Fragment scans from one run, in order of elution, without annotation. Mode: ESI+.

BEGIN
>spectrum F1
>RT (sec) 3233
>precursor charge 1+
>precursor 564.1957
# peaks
[547.435, 55%] / [546.645, 100%] / [545.633, 60%] / [535.512, 7%] / [528.453, 10%] / [521.440, 11%] / [519.205, 53%] / [518.504, 8%] /
[517.552, 6%] / [506.536, 9%] / [504.342, 22%] / [503.184, 20%] / [501.423, 5%] / [488.370, 6%] / [487.179, 9%] / [476.127, 43%] /
[475.097, 14%] / [465.504, 10%] / [445.174, 68%] / [444.266, 5%] / [424.281, 9%] / [423.283, 20%] / [415.329, 5%] / [346.305, 12%] /
[342.234, 10%] / [341.092, 9%] / [298.220, 6%] / [282.244, 10%] / [281.210, 12%] / [267.289, 12%] / [260.219, 5%] / [251.275, 13%] /
[239.233, 12%] / [184.202, 16%] / [151.154, 7%] / [123.064, 10%]
END

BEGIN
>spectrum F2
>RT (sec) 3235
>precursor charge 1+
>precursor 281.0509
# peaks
[268.091, 4%] / [266.938, 11%] / [265.013, 4%] / [264.088, 22%] / [263.230, 100%] / [253.031, 21%] / [245.122, 14%] / [240.181, 4%] /
[235.282, 9%] / [223.142, 14%] / [221.200, 10%] / [220.248, 6%] / [197.169, 5%] / [171.100, 5%] / [125.089, 6%] / [121.021, 7%]
END

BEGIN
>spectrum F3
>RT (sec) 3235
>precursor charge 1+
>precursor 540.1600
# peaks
[419.033, 60%] / [418.036, 20%] / [417.034, 17%] / [363.024, 12%] / [362.027, 6%] / [361.027, 13%] / [348.972, 17%] / [347.973, 9%] /
[346.974, 17%] / [345.012, 8%] / [343.016, 8%] / [330.962, 4%] / [328.962, 5%] / [303.056, 41%] / [302.059, 30%] / [301.059, 100%] /
[300.062, 27%] / [299.062, 26%] / [285.045, 30%] / [284.049, 25%] / [283.048, 70%] / [282.052, 21%] / [281.051, 20%] / [239.095, 4%] /
[225.060, 10%] / [223.080, 12%] / [222.085, 5%] / [221.084, 6%] / [169.052, 9%] / [167.055, 14%] / [151.042, 44%] / [150.044, 16%] /
[149.045, 60%] / [147.066, 4%]
END

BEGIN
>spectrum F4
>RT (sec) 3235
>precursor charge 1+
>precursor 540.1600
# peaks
[523.076, 100%] / [507.095, 35%] / [284.988, 5%] / [283.959, 4%] / [282.982, 10%]
END

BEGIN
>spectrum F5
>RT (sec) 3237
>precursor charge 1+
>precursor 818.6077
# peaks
[759.585, 23%] / [677.644, 19%] / [635.586, 5%] / [633.663, 4%] / [184.050, 100%]
END

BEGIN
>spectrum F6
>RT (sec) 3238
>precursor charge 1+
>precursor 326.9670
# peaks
[326.966, 100%] / [311.941, 2%] / [296.917, 1%] / [98.984, 2%]
END

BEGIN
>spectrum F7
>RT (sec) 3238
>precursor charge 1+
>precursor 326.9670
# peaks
[309.167, 11%] / [281.227, 8%] / [253.169, 5%] / [250.909, 100%] / [175.025, 10%]
END

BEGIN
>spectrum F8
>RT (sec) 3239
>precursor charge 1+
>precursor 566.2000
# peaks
[550.472, 5%] / [549.564, 7%] / [548.489, 38%] / [530.410, 5%] / [529.548, 6%] / [521.337, 52%] / [520.310, 8%] / [510.446, 7%] /
[505.513, 5%] / [503.562, 5%] / [494.469, 5%] / [480.863, 6%] / [476.126, 9%] / [471.470, 7%] / [468.703, 5%] / [447.228, 6%] /
[417.704, 5%] / [407.272, 7%] / [383.306, 4%] / [371.128, 12%] / [346.289, 5%] / [312.107, 8%] / [311.175, 100%] / [297.287, 5%] /
[251.171, 6%] / [184.029, 7%] / [177.077, 13%]
END

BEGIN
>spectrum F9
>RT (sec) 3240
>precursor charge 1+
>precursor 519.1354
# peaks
[415.037, 22%] / [359.029, 13%] / [344.976, 35%] / [341.019, 10%] / [326.965, 9%] / [299.062, 100%] / [281.051, 84%] / [239.095, 5%] /
[225.043, 7%] / [223.064, 8%] / [221.084, 15%] / [167.055, 15%] / [149.045, 70%]
END

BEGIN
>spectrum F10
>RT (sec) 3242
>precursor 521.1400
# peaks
[505.112, 100%] / [504.301, 5%] / [502.505, 5%] / [283.041, 36%] / [282.029, 13%] / [281.060, 24%]
END

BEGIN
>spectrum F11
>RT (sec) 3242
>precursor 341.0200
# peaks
[341.018, 100%] / [324.987, 27%]
END

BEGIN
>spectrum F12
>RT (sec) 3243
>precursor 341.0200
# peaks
[325.935, 10%] / [324.958, 100%] / [323.212, 17%] / [322.306, 10%] / [305.268, 7%] / [299.187, 6%] / [285.144, 5%] / [281.199, 10%] /
[280.298, 5%] / [267.092, 5%]
END

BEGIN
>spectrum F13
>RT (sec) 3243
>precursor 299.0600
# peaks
[299.313, 2%] / [299.240, 2%] / [299.202, 3%] / [299.109, 2%] / [298.916, 100%] / [298.348, 7%] / [298.311, 8%] / [298.262, 2%] /
[297.919, 39%]
END

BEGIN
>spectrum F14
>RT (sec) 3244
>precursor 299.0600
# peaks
[283.097, 42%] / [282.225, 27%] / [281.182, 100%] / [280.216, 12%] / [271.338, 6%] / [267.334, 8%] / [264.249, 6%] / [263.308, 17%] /
[257.028, 29%] / [254.172, 10%] / [253.216, 17%] / [245.273, 4%] / [243.113, 7%] / [239.205, 14%] / [237.277, 7%] / [235.130, 4%] /
[225.265, 6%] / [210.172, 5%] / [199.143, 18%] / [163.153, 5%] / [137.140, 8%] / [123.050, 9%]
END

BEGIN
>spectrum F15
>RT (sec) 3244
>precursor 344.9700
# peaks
[328.983, 100%] / [304.974, 15%] / [303.034, 30%] / [286.998, 41%] / [203.106, 18%] / [103.092, 16%] / [91.897, 14%]
END

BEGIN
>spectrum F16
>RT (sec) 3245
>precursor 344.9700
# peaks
[329.010, 10%] / [328.193, 25%] / [327.288, 59%] / [302.959, 100%] / [300.278, 18%] / [299.213, 13%] / [286.281, 8%] / [285.274, 9%] /
[269.334, 5%] / [267.124, 9%] / [261.257, 4%] / [251.154, 5%] / [243.139, 7%] / [135.035, 4%] / [111.129, 4%]
END

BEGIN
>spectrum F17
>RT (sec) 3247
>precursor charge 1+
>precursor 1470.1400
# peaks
[1411.178, 5%] / [919.742, 4%] / [918.724, 5%] / [750.676, 9%] / [749.662, 14%] / [748.670, 8%] / [736.658, 50%] / [735.650, 100%] /
[734.655, 55%]
END

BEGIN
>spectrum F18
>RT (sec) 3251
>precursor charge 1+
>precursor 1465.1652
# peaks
[917.641, 100%] / [748.627, 9%] / [734.577, 77%] / [731.618, 59%]
END

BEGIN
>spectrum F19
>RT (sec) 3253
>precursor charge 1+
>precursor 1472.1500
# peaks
[186.077, 12%] / [185.077, 22%] / [184.073, 100%] / [125.000, 5%]
END

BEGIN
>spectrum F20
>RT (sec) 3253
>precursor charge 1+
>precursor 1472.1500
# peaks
[1413.256, 6%] / [921.802, 4%] / [920.719, 6%] / [919.837, 8%] / [751.734, 13%] / [750.627, 16%] / [749.687, 9%] / [738.599, 26%] /
[737.636, 84%] / [736.616, 100%] / [735.620, 75%] / [734.609, 25%]
END

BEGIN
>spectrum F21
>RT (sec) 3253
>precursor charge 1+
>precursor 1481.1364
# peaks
[1423.263, 10%] / [931.835, 4%] / [930.897, 5%] / [918.826, 5%] / [917.755, 4%] / [762.669, 9%] / [761.689, 11%] / [760.718, 8%] /
[750.752, 9%] / [749.583, 7%] / [748.613, 69%] / [747.629, 100%] / [746.610, 40%] / [736.611, 32%] / [735.595, 90%] / [734.609, 63%]
END

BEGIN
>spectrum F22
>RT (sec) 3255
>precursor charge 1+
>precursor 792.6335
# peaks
[734.623, 37%] / [651.609, 100%] / [184.048, 86%]
END

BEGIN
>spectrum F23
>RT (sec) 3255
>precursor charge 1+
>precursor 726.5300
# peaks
[708.609, 49%] / [366.251, 58%] / [365.267, 100%] / [364.273, 75%] / [363.292, 24%] / [362.309, 32%] / [361.369, 16%]
END

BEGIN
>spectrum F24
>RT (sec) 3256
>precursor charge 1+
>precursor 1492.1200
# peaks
[1433.116, 5%] / [941.548, 6%] / [917.567, 5%] / [772.667, 12%] / [758.593, 100%] / [757.591, 31%] / [756.598, 18%] / [748.605, 11%] /
[734.603, 76%] / [698.585, 5%]
END

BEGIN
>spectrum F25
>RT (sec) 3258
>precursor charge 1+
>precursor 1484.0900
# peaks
[1425.253, 5%] / [933.799, 5%] / [917.662, 7%] / [766.632, 5%] / [763.545, 5%] / [762.715, 4%] / [751.690, 5%] / [750.593, 100%] /
[749.602, 46%] / [748.683, 45%] / [747.686, 6%] / [737.625, 5%] / [736.680, 19%] / [735.702, 23%] / [734.668, 58%] / [718.673, 5%]
END

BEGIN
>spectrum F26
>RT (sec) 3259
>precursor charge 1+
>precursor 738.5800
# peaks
[187.081, 11%] / [186.078, 47%] / [185.077, 44%] / [184.073, 100%] / [125.000, 8%]
END

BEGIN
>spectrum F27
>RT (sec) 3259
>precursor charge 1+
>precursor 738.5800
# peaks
[679.622, 9%] / [186.987, 17%] / [186.012, 58%] / [185.024, 52%] / [184.032, 100%]
END

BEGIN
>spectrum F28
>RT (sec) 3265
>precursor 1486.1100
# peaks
[1468.291, 15%] / [1440.480, 8%] / [1427.165, 5%] / [1345.422, 6%] / [1227.970, 4%] / [1120.842, 14%] / [1119.649, 16%] / [1118.934, 59%] /
[1117.640, 9%] / [935.777, 4%] / [919.801, 15%] / [901.702, 6%] / [859.009, 7%] / [839.685, 5%] / [768.724, 30%] / [767.537, 4%] /
[766.749, 12%] / [766.004, 6%] / [764.851, 7%] / [754.475, 8%] / [753.603, 5%] / [752.606, 45%] / [751.711, 100%] / [750.792, 64%] /
[749.755, 48%] / [748.879, 28%] / [748.241, 7%] / [743.682, 9%] / [736.666, 47%] / [735.830, 70%] / [734.483, 25%] / [720.727, 13%] /
[718.654, 36%] / [708.599, 7%] / [693.502, 9%] / [692.840, 5%]
END

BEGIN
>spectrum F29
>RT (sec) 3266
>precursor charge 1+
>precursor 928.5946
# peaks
[911.748, 28%] / [910.791, 100%] / [890.700, 12%] / [884.739, 13%] / [869.699, 43%] / [867.585, 6%] / [864.886, 15%] / [840.421, 6%] /
[812.739, 7%] / [734.904, 23%] / [649.152, 13%] / [644.299, 23%] / [625.806, 12%] / [605.341, 9%] / [604.695, 21%] / [592.506, 5%] /
[574.669, 6%] / [572.351, 7%] / [553.256, 10%] / [536.318, 9%] / [478.303, 5%] / [450.505, 16%] / [397.344, 13%] / [378.028, 5%] /
[318.072, 24%] / [276.151, 9%] / [265.225, 15%] / [199.200, 18%]
END

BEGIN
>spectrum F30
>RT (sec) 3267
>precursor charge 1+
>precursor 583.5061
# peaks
[565.574, 28%] / [509.544, 7%] / [491.458, 25%] / [425.367, 7%] / [301.285, 4%] / [287.200, 9%] / [285.277, 14%] / [281.234, 4%] /
[279.191, 100%] / [277.312, 7%] / [271.203, 4%] / [269.183, 22%] / [267.263, 10%] / [261.316, 5%] / [203.128, 15%] / [187.038, 4%]
END

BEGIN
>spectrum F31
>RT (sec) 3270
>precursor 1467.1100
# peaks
[1408.125, 11%] / [919.732, 15%] / [918.703, 21%] / [917.706, 9%] / [916.848, 7%] / [749.594, 13%] / [748.655, 13%] / [747.708, 8%] /
[746.582, 11%] / [736.743, 7%] / [735.682, 100%] / [734.616, 92%] / [733.559, 100%] / [732.607, 82%] / [731.674, 5%]
END

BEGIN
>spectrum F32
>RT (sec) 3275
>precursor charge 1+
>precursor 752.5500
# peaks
[735.406, 5%] / [734.606, 62%] / [693.501, 4%] / [611.616, 15%] / [583.600, 6%] / [392.292, 63%] / [391.306, 100%] / [390.305, 65%] /
[389.293, 29%] / [388.331, 32%] / [387.405, 15%] / [366.261, 35%] / [365.275, 67%] / [364.275, 56%] / [363.307, 15%] / [362.308, 23%] /
[361.285, 10%] / [184.052, 12%]
END

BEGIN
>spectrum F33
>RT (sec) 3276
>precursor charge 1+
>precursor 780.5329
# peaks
[639.534, 8%] / [597.484, 9%] / [184.073, 100%] / [146.982, 10%]
END

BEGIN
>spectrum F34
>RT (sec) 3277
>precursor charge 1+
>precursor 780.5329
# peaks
[762.621, 6%] / [736.649, 6%] / [721.536, 57%] / [657.490, 7%] / [640.163, 6%] / [639.557, 100%] / [597.528, 9%] / [184.023, 16%]
END

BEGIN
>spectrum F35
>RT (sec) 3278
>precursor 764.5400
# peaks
[747.591, 5%] / [746.526, 38%] / [721.572, 28%] / [720.693, 5%] / [707.439, 6%] / [706.646, 7%] / [705.567, 100%] / [704.661, 6%] /
[635.967, 24%] / [623.582, 93%] / [581.607, 14%] / [553.715, 4%] / [552.689, 5%] / [551.640, 9%] / [512.346, 5%] / [480.392, 8%] /
[479.377, 42%] / [478.385, 83%] / [387.409, 6%] / [385.334, 4%] / [378.394, 6%] / [185.028, 8%] / [184.026, 90%]
END

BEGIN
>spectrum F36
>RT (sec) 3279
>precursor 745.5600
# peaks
[562.482, 10%] / [185.077, 11%] / [184.073, 100%]
END

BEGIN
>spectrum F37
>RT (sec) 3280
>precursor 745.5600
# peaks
[686.558, 98%] / [604.627, 6%] / [562.550, 22%] / [478.410, 8%] / [184.985, 19%] / [184.041, 100%]
END

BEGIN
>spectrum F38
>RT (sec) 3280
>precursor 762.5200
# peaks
[744.666, 8%] / [719.600, 8%] / [479.415, 5%] / [478.385, 8%] / [385.344, 5%] / [378.264, 11%] / [185.984, 7%] / [184.928, 20%] /
[183.992, 100%]
END

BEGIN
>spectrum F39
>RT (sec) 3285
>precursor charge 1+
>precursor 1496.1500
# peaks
[1437.229, 12%] / [1129.379, 5%] / [1128.762, 5%] / [945.747, 5%] / [944.823, 6%] / [918.748, 6%] / [776.692, 8%] / [775.676, 13%] /
[774.727, 7%] / [762.656, 57%] / [761.670, 100%] / [760.695, 53%] / [750.646, 8%] / [749.668, 13%] / [748.642, 9%] / [736.638, 47%] /
[735.633, 91%] / [734.651, 51%]
END

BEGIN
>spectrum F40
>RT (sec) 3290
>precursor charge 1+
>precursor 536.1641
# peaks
[415.037, 43%] / [359.029, 15%] / [344.976, 28%] / [341.018, 11%] / [326.966, 7%] / [299.062, 100%] / [281.051, 81%] / [239.095, 6%] /
[225.043, 5%] / [223.064, 12%] / [221.084, 13%] / [167.055, 13%] / [149.045, 61%] / [147.066, 5%]
END

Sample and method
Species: Mus musculus
Instrument: LTQ Orbitrap Velos
This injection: time: 7 days; method: lipidomics LC-MS/MS positive mode, LTQ Orbitrap Velos; material: lung
Study: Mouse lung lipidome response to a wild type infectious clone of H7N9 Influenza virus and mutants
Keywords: omics, lipidomics, H7N9
